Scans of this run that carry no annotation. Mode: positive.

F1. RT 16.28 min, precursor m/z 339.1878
mz: [130.998, 191.017, 98.976, 223.171, 191.031, 293.188, 107.085, 235.056, 57.073, 56.969, 112.996, 268.158, 131.082]
int: [999, 455, 355, 328, 303, 282, 227, 168, 124, 124, 117, 90, 63]

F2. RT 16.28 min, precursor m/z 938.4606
mz: [938.470, 710.320, 710.298, 355.156, 710.273, 930.034, 258.110, 920.369, 682.331, 376.213, 563.245, 337.140, 466.203, 466.173, 337.165, 466.187, 229.148, 448.187]
int: [999, 781, 333, 309, 295, 250, 225, 205, 201, 196, 183, 150, 125, 104, 97, 94, 88, 82]

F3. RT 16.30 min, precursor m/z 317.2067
mz: [86.099, 200.167, 146.116, 72.082, 200.157, 199.104, 69.071, 144.098, 144.109, 77.043, 172.091]
int: [999, 755, 685, 452, 377, 94, 83, 60, 60, 59, 44]

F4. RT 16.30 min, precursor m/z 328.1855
mz: [211.138, 155.058, 98.986, 211.150, 211.048, 183.059, 86.100, 143.081, 153.067, 135.076, 72.084, 239.045, 183.140, 157.093]
int: [999, 771, 616, 600, 500, 419, 383, 370, 340, 320, 234, 213, 186, 86]

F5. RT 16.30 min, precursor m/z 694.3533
mz: [694.345, 226.119, 217.132, 441.242, 244.127, 470.248, 322.170, 367.209, 70.066, 373.192, 470.223, 170.099, 198.096, 147.101, 245.135]
int: [999, 569, 426, 352, 207, 153, 142, 135, 111, 102, 76, 69, 50, 43, 28]

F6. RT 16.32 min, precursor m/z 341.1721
mz: [341.173, 152.061, 228.095, 205.999, 175.014, 151.111, 140.913, 229.040, 224.065, 79.052, 182.073, 164.103, 149.969, 134.990, 108.043, 226.075, 91.059, 81.074]
int: [999, 92, 82, 78, 72, 67, 64, 62, 61, 60, 55, 52, 50, 47, 42, 41, 26, 24]

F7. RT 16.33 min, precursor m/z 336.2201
mz: [318.235, 300.233, 275.200, 258.216, 255.176, 161.093, 133.094, 128.065, 149.102, 275.214, 262.191, 319.191, 288.193, 159.109, 272.216, 147.104, 239.157, 239.183]
int: [999, 716, 692, 479, 228, 227, 220, 175, 175, 158, 154, 149, 121, 120, 118, 116, 111, 111]

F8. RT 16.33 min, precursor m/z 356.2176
mz: [86.098, 132.102, 197.124, 125.075, 158.094, 84.045, 70.069, 168.072, 267.994, 245.186, 167.074, 129.064, 73.048, 68.056, 225.122, 193.080, 170.064, 143.073]
int: [999, 977, 702, 544, 508, 396, 215, 140, 133, 127, 105, 61, 46, 45, 41, 38, 35, 32]

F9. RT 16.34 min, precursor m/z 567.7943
mz: [263.134, 360.199, 360.180, 355.165, 199.105, 393.241, 70.069, 227.100, 421.243, 308.147, 393.268, 72.086, 549.251, 452.216, 355.138, 280.163, 468.254, 86.097]
int: [999, 706, 404, 375, 259, 243, 186, 171, 157, 134, 121, 117, 108, 98, 86, 77, 66, 64]

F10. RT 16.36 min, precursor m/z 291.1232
mz: [249.105, 170.074, 141.065, 291.126, 127.057, 231.108, 159.083, 115.053, 81.068, 93.067, 91.052, 128.063, 189.095, 187.078, 142.081, 119.081, 201.051, 149.965]
int: [999, 512, 495, 419, 415, 410, 371, 316, 309, 284, 281, 278, 270, 268, 263, 214, 209, 180]

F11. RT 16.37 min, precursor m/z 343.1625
mz: [196.092, 289.191, 161.100, 86.099, 79.057, 119.086, 101.023, 188.068, 157.106, 81.066, 235.161, 230.074, 185.116]
int: [999, 728, 724, 529, 507, 467, 430, 391, 358, 257, 219, 216, 194]

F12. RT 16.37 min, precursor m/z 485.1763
mz: [485.175, 409.146, 205.081, 467.236]
int: [999, 105, 37, 28]

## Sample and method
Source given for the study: vinegar
Instrument: Agilent 5977B,  TripleTOF5600
Material: commercial vinegar
Title: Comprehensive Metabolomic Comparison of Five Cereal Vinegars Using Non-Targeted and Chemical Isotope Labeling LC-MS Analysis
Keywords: GC-MS, LC-MS
